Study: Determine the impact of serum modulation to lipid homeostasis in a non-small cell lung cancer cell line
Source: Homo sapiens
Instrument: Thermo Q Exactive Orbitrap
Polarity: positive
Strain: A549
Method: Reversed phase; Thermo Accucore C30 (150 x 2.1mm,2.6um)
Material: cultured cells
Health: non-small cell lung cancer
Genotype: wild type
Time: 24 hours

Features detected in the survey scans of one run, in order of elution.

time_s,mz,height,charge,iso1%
1254,522.561,1.2e5,-,-
1254,503.493,3.6e5,-,-
1254,938.837,1.5e5,-,-
1254,804.703,1.5e5,-,-
1254,866.753,1.4e5,-,-
1254,905.740,1.4e5,-,-
1255,863.742,3.7e5,1,53
1255,896.710,2.4e5,1,59
1255,852.706,1.4e5,-,-
1255,895.778,1.3e5,-,-
1255,802.669,8.6e5,1,49
1255,870.694,8.5e5,1,56
1255,873.704,8.3e5,1,81
1255,877.718,6.6e5,1,52
1255,844.679,4.1e5,1,53
1255,889.758,4.0e5,-,-
1255,861.736,3.9e5,-,-
1255,887.752,3.7e5,-,-
1255,891.765,3.4e5,1,49
1255,859.729,3.2e5,1,70
1255,881.731,3.0e5,-,-
1255,852.647,2.7e5,1,80
1255,883.738,2.6e5,1,79
1255,847.688,2.6e5,-,-
1255,848.692,2.5e5,-,-
1255,886.748,2.4e5,-,-
1255,858.726,2.0e5,-,-
1255,853.709,1.9e5,1,66
1255,544.510,1.2e5,-,-
1255,868.760,1.2e5,-,-
1256,845.800,5.7e5,1,48
1256,1068.348,2.1e5,1,101
1256,899.720,1.9e5,1,69
1256,847.715,1.1e5,1,69
1257,823.726,1.1e6,1,48
1257,837.773,7.7e5,1,46
1257,841.786,5.4e5,1,54
1257,849.813,3.2e5,1,39
1257,989.282,3.2e5,2,168
1257,885.744,3.1e5,-,-
1257,849.695,2.9e5,1,63
1257,880.728,2.6e5,-,-
1257,776.654,2.3e5,-,-
1257,857.722,2.3e5,-,-
1257,890.761,2.3e5,-,-
1257,862.739,2.2e5,-,-
1257,867.756,1.7e5,-,-
1257,650.633,1.6e5,-,-
1257,853.687,1.5e5,-,-
1257,898.717,1.2e5,-,-
1257,744.591,1.2e5,-,-
1258,648.629,2.9e5,-,-
1258,882.734,2.1e5,-,-
1258,778.801,2.1e5,1,61
1258,804.676,1.6e5,1,78
1258,652.642,1.6e5,-,-
1258,903.734,1.4e5,1,69
1258,855.742,1.3e5,-,-
1258,894.775,1.1e5,-,-
1258,670.611,1.1e5,-,-
1258,888.755,2.4e5,-,-
1258,851.729,1.4e5,-,-
1259,852.684,2.4e5,-,-
1259,845.709,1.5e5,-,-
1259,895.640,1.2e5,1,72
1259,802.634,2.2e5,1,61
1259,853.735,1.4e5,-,-
1259,477.464,1.3e5,-,-
1261,637.624,1.2e5,-,-
1261,768.671,3.7e5,1,54
1261,534.544,2.6e5,-,-
1263,656.582,7.2e5,1,38
1263,624.629,1.4e5,-,-
1263,823.677,1.3e5,-,-
1264,533.541,7.2e5,-,-
1265,526.501,6.3e5,-,-
1265,822.673,2.3e5,-,-
1266,748.790,2.7e5,1,56
1267,1026.291,2.2e5,2,200
1268,684.700,1.3e5,-,-
1268,666.640,2.8e5,1,57
1269,527.505,2.1e5,-,-
1269,682.693,1.2e5,-,-
1269,556.531,7.7e5,1,34
1269,636.628,2.2e5,1,47
1269,495.459,2.2e5,-,-
1269,283.263,2.0e5,-,-
1269,561.486,1.7e5,1,42
1270,1142.366,1.5e5,1,104
1270,621.628,1.4e5,1,64
1272,510.478,4.2e5,-,-
1272,812.698,4.8e5,1,48
1272,817.653,2.4e5,1,68
1273,551.483,1.2e5,-,-
1274,517.509,3.2e5,1,34
1274,1063.300,2.0e5,2,207
1275,856.723,2.1e5,-,-
1276,934.879,1.3e5,1,61
1278,689.568,1.3e5,-,-
1278,647.558,6.2e5,1,38
1278,607.566,5.5e5,1,38
1278,341.305,3.0e5,1,20
1278,572.523,1.7e5,1,39
1279,684.613,8.1e5,1,43
1279,587.585,1.4e5,-,-
1279,627.683,2.0e5,1,44
1279,575.550,1.6e5,-,-
1279,316.284,1.3e5,-,-
1279,592.646,1.2e5,-,-
1280,598.616,4.3e5,1,41
1280,600.623,4.1e5,1,33
1280,610.656,4.0e5,1,43
1280,608.650,3.3e5,1,46
1280,620.598,3.0e5,-,-
1280,622.605,2.9e5,1,37
1280,596.609,2.8e5,1,54
1280,606.643,2.2e5,1,56
1280,619.595,1.8e5,-,-
1280,631.697,1.7e5,-,-
1280,630.632,1.7e5,1,53
1280,625.676,1.6e5,1,54
1280,618.591,1.6e5,-,-
1280,616.676,1.6e5,-,-
1280,628.625,1.5e5,-,-
1280,580.604,1.4e5,-,-
1280,594.652,1.4e5,-,-
1280,326.317,1.3e5,-,-
1280,621.663,1.2e5,-,-
1280,676.660,1.1e5,-,-
1280,626.619,1.1e5,-,-
1280,612.663,3.6e5,1,37
1280,602.629,3.1e5,1,33
1280,594.602,2.8e5,1,49
1280,634.645,2.3e5,1,35
1280,604.636,2.1e5,1,41
1280,586.576,2.1e5,-,-
1280,615.643,2.1e5,1,44
1280,617.649,2.0e5,1,44
1280,629.690,2.0e5,1,39
1280,328.324,1.8e5,-,-
1280,613.636,1.6e5,1,59
1280,582.611,1.5e5,-,-
1280,330.330,1.4e5,-,-
1280,623.669,1.3e5,-,-
1281,624.611,2.1e5,1,36
1282,523.490,2.2e5,-,-
1282,1100.810,4.6e5,2,146
1282,829.716,3.9e5,-,-
1282,831.722,1.4e5,-,-
1283,1100.311,2.1e5,-,-
1283,1216.384,1.3e5,1,118
1284,830.719,2.1e5,-,-
1284,788.894,1.3e5,-,-
1286,589.226,8.6e5,1,22
1286,558.421,7.4e5,-,-
1286,616.463,7.1e5,-,-
1286,645.273,1.6e5,-,-
1287,660.727,1.3e5,-,-
1287,834.677,1.3e5,1,78
1287,666.698,7.5e5,1,45
1287,664.691,6.9e5,1,50
1287,670.711,5.5e5,1,42
1287,662.685,5.3e5,1,54
1287,654.658,4.8e5,1,43
1287,660.678,3.8e5,1,63
1287,830.664,3.4e5,1,53
1287,678.738,3.4e5,1,53
1287,658.671,3.0e5,1,49
1287,674.724,2.6e5,1,63
1287,646.680,2.3e5,-,-
1287,686.672,2.1e5,1,52
1287,676.640,1.5e5,1,50
1287,700.720,1.3e5,-,-
1287,680.654,1.3e5,1,46
1287,540.516,1.3e5,-,-
1287,640.660,1.2e5,-,-
1287,662.734,1.2e5,-,-
1287,658.720,1.2e5,-,-
1287,638.653,1.1e5,-,-
1287,686.765,1.1e5,-,-
1288,632.634,4.6e5,1,46
1288,672.626,4.2e5,1,52
1288,682.751,3.2e5,1,42
1288,676.731,2.9e5,1,55
1288,648.687,2.8e5,1,48
1288,688.680,2.3e5,1,49
1288,652.700,1.9e5,1,40
1288,644.674,1.9e5,1,54
1288,692.693,1.7e5,1,47
1288,684.666,1.6e5,1,59
1288,647.683,1.6e5,-,-
1289,605.597,3.3e5,1,46
1289,642.667,1.3e5,1,60
1290,1137.820,4.1e5,2,154
1290,820.847,1.6e5,-,-
1293,732.616,8.9e5,1,45
1293,1137.319,2.0e5,-,-
1293,737.572,2.0e5,1,44
1293,828.684,1.2e5,-,-
1294,716.621,2.9e5,1,62
1294,554.550,1.1e5,-,-
1294,744.653,5.5e5,1,46
1294,737.551,3.7e5,1,52
1294,702.593,2.0e5,1,34
1294,1290.403,1.2e5,-,-
1295,1291.405,1.6e5,1,85
1296,902.739,2.4e5,-,-
1297,796.702,4.1e5,1,56
1298,901.736,3.3e5,-,-
1298,907.755,2.5e5,-,-
1298,1174.329,1.8e5,2,205
1299,909.763,1.6e5,-,-
1299,1178.327,1.5e5,1,37
1299,915.783,1.2e5,1,81
1300,555.536,2.4e5,-,-
1300,900.731,2.1e5,-,-
1300,790.837,2.0e5,1,65
1300,903.742,3.5e5,1,72
1300,898.726,3.4e5,-,-
1300,908.759,1.3e5,-,-
1301,586.540,1.3e5,-,-
1301,537.506,1.1e6,1,34
1301,554.533,6.3e5,-,-
1301,906.752,1.9e5,-,-
1301,666.708,1.1e5,-,-
1302,531.525,3.5e5,1,40
1302,899.729,1.9e5,-,-
1302,505.496,1.8e5,-,-
1302,652.660,1.6e5,-,-
1303,887.760,1.9e5,-,-
1305,843.731,4.1e5,1,50
1306,830.699,2.3e5,-,-
1306,885.753,1.5e5,-,-
1306,1211.339,1.3e5,2,215
1307,889.767,2.1e5,-,-
1308,875.720,2.3e5,-,-
1309,891.773,2.1e5,-,-
1309,878.730,1.4e5,-,-
1309,831.703,1.2e5,-,-
1310,630.331,1.4e5,-,-
1310,890.770,1.4e5,-,-
1310,589.516,3.2e5,1,37
1310,713.706,1.3e5,1,48
1310,888.763,1.2e5,-,-
1311,872.710,2.8e5,-,-
1311,879.734,2.0e5,-,-
1311,895.787,1.4e5,1,59
1311,311.294,2.0e5,-,-
1311,283.263,1.7e5,-,-
1311,727.682,1.1e5,-,-
1313,877.727,2.2e5,-,-
1313,741.729,1.4e5,1,48
1313,561.572,5.1e5,1,35
1313,892.776,1.3e5,-,-
1314,873.714,1.6e5,1,78
1314,1248.348,1.5e5,2,205
1314,881.740,1.9e5,-,-
1314,893.780,1.8e5,1,62
1315,712.645,8.5e5,1,40
1315,876.723,1.8e5,-,-
1315,966.753,1.7e5,1,73
1315,969.764,1.7e5,1,71
1315,717.600,1.4e5,1,45
1315,880.737,1.2e5,-,-
1319,917.849,1.4e5,1,79
1319,912.833,1.3e5,1,92
1320,636.665,1.3e5,1,51
1320,336.310,1.2e5,-,-
1320,887.688,2.7e5,1,71
1320,915.844,1.3e5,1,87
1321,1285.857,3.1e5,2,137
1321,574.558,1.5e5,1,41
1321,842.726,1.4e5,-,-
1322,551.521,1.6e5,-,-
1323,600.556,2.0e5,1,34
1324,603.582,1.4e5,-,-
1328,1322.366,1.1e5,2,192
1328,545.540,2.6e5,-,-
1329,968.769,1.3e5,1,82
1330,736.647,1.1e6,1,45
1330,486.456,6.4e5,1,28
1330,730.685,2.9e5,-,-
1330,752.621,2.4e5,1,53
1330,522.560,1.4e5,-,-
1331,500.472,5.0e5,1,32
1331,778.636,4.2e5,1,50
1331,785.738,3.4e5,1,57
1331,832.884,1.6e5,1,67
1331,512.472,9.9e5,1,31
1331,756.701,6.1e5,-,-
1331,866.722,1.7e5,1,48
1331,881.772,1.3e5,1,51
1332,892.739,1.7e5,1,65
1332,877.759,1.3e5,1,72
1332,907.789,1.3e5,-,-
1332,614.572,1.2e5,-,-
1333,869.733,1.7e5,-,-
1334,895.749,2.3e5,1,77
1338,768.707,1.4e5,1,42
1339,633.629,2.2e5,-,-
1346,533.527,1.5e5,-,-
1347,565.538,6.3e5,1,36
1347,582.563,4.7e5,1,42
1347,755.714,1.2e5,1,52
1348,743.744,1.5e5,1,40
1348,741.737,1.2e5,1,66
1349,745.707,3.6e5,1,43
1349,803.744,1.2e5,-,-
1350,994.785,6.5e5,1,75
1350,997.795,6.3e5,1,64
1351,971.781,4.1e5,1,59
1351,981.812,2.1e5,1,66
1351,805.750,1.4e5,1,50
1351,968.769,4.1e5,1,67
1351,985.826,1.5e5,1,55
1352,979.806,1.5e5,1,73
1353,311.294,1.8e5,-,-
1353,745.631,1.3e5,1,51
1353,819.797,1.2e5,-,-
1353,766.691,1.9e5,1,48
1353,617.547,1.5e5,1,49
1353,815.784,1.5e5,1,59
1354,740.676,9.5e5,1,46
1354,612.592,8.7e5,1,38
1356,870.738,1.5e5,1,77
1356,628.374,1.7e5,-,-
1359,589.602,3.0e5,-,-
1359,559.557,2.2e5,-,-
1360,793.711,1.2e5,-,-
1361,590.606,1.5e5,-,-
1362,754.691,3.0e5,-,-
1362,818.722,1.5e5,1,66
1363,999.810,2.9e5,1,79
1363,905.757,1.8e5,1,74
1363,918.801,1.2e5,-,-
1364,996.800,5.4e5,1,80
1364,944.769,1.5e5,1,62
1365,970.785,4.9e5,1,83
1365,973.795,2.8e5,1,65
1365,900.741,2.4e5,1,61
1365,903.751,1.9e5,1,80
1365,630.331,1.7e5,-,-
1366,550.556,1.4e5,-,-
1366,540.503,1.1e6,1,33
1366,784.732,8.2e5,-,-
1366,806.667,6.5e5,1,53
1366,933.813,5.9e5,1,71
1366,931.806,4.4e5,-,-
1366,813.769,4.2e5,1,56
1366,500.471,3.3e5,1,32
1366,929.799,2.8e5,-,-
1366,780.707,1.8e5,-,-
1366,925.724,1.3e5,-,-
1366,946.855,1.1e5,-,-
1366,884.755,1.1e5,-,-
1367,935.819,7.0e5,1,61
1367,900.776,2.1e5,-,-
1367,943.846,1.5e5,1,82
1367,951.872,1.3e5,-,-
1367,939.833,3.5e5,1,52
1367,926.728,1.3e5,-,-
1367,891.783,1.2e5,1,63
1368,903.785,4.6e5,1,76
1368,930.802,2.5e5,-,-
1368,928.734,2.2e5,1,67
1368,945.852,2.0e5,-,-
1368,947.860,1.8e5,1,65
1369,907.798,9.5e5,1,62
1369,905.792,7.5e5,1,63
1369,885.672,5.3e5,1,56
1369,863.690,4.2e5,1,74
1369,919.839,3.9e5,1,66
1369,932.810,3.1e5,-,-
1369,901.779,2.8e5,1,82
1369,879.775,2.5e5,1,65
1369,911.812,6.9e5,1,45
1369,915.828,3.7e5,1,68
1369,868.738,3.6e5,1,55
1369,881.780,3.0e5,1,68
1369,871.748,2.7e5,1,68
1369,923.851,2.6e5,1,63
1369,885.795,2.4e5,1,79
1369,941.839,2.0e5,-,-
1369,895.827,2.0e5,1,53
1369,899.708,1.4e5,-,-
1369,895.796,1.1e5,-,-
1370,891.814,2.6e5,1,61
1370,877.768,1.8e5,1,68
1370,902.719,1.4e5,1,53
1370,912.754,1.3e5,-,-
1370,889.809,2.1e5,1,79
1370,844.738,1.2e5,1,57
1371,1022.816,3.6e5,1,73
1371,1025.826,1.9e5,1,69
1371,755.694,1.4e5,-,-
1371,847.748,1.2e5,-,-
1373,550.592,1.5e5,1,51
1373,949.795,3.4e5,-,-
1373,1001.817,1.6e5,1,49
1373,602.589,1.2e5,-,-
